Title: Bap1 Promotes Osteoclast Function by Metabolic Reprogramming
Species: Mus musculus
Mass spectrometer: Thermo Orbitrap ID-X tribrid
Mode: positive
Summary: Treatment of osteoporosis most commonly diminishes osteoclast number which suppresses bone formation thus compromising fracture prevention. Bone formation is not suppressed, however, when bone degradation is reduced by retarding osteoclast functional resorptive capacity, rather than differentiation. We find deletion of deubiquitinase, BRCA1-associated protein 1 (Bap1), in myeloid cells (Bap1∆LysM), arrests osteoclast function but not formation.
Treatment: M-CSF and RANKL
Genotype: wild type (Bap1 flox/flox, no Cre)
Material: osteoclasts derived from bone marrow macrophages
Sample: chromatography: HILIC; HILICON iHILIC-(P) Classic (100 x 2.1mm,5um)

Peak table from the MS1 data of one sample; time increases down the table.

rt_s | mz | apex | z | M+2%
346 | 435.235 | 3.7e4 | - | -
346 | 262.153 | 3.7e4 | - | -
346 | 666.357 | 3.7e4 | - | -
346 | 588.347 | 3.5e4 | - | -
346 | 438.235 | 3.1e4 | - | -
346 | 326.693 | 2.8e4 | - | -
346 | 159.113 | 2.3e4 | - | -
346 | 360.224 | 1.9e4 | - | -
348 | 230.096 | 1.5e5 | - | -
348 | 513.314 | 1.3e5 | - | -
348 | 787.431 | 8.7e4 | - | -
348 | 278.081 | 7.5e4 | - | -
348 | 890.889 | 7.0e4 | 2 | -
348 | 869.934 | 5.4e4 | - | -
348 | 430.266 | 5.1e4 | - | -
350 | 606.372 | 1.1e5 | 2 | -
350 | 361.220 | 8.3e4 | - | -
350 | 459.293 | 7.9e4 | - | -
350 | 734.746 | 3.8e4 | - | -
352 | 148.065 | 4.6e4 | - | -
353 | 90.057 | 5.3e4 | - | -
353 | 473.283 | 3.6e4 | - | -
355 | 173.477 | 1.5e5 | - | -
355 | 132.069 | 1.4e5 | - | -
355 | 115.050 | 9.8e4 | - | -
355 | 132.067 | 9.2e4 | - | -
355 | 343.165 | 7.0e4 | - | -
355 | 132.122 | 6.9e4 | - | -
355 | 132.061 | 6.2e4 | - | -
355 | 132.057 | 5.9e4 | - | -
355 | 132.097 | 5.8e4 | - | -
355 | 132.091 | 5.7e4 | - | -
355 | 93.045 | 5.5e4 | - | -
355 | 131.624 | 5.1e4 | - | -
355 | 132.055 | 4.7e4 | - | -
355 | 132.041 | 4.5e4 | - | -
357 | 646.282 | 1.6e5 | - | -
357 | 259.107 | 1.6e5 | - | -
357 | 520.249 | 1.5e5 | - | -
357 | 461.272 | 1.5e5 | - | -
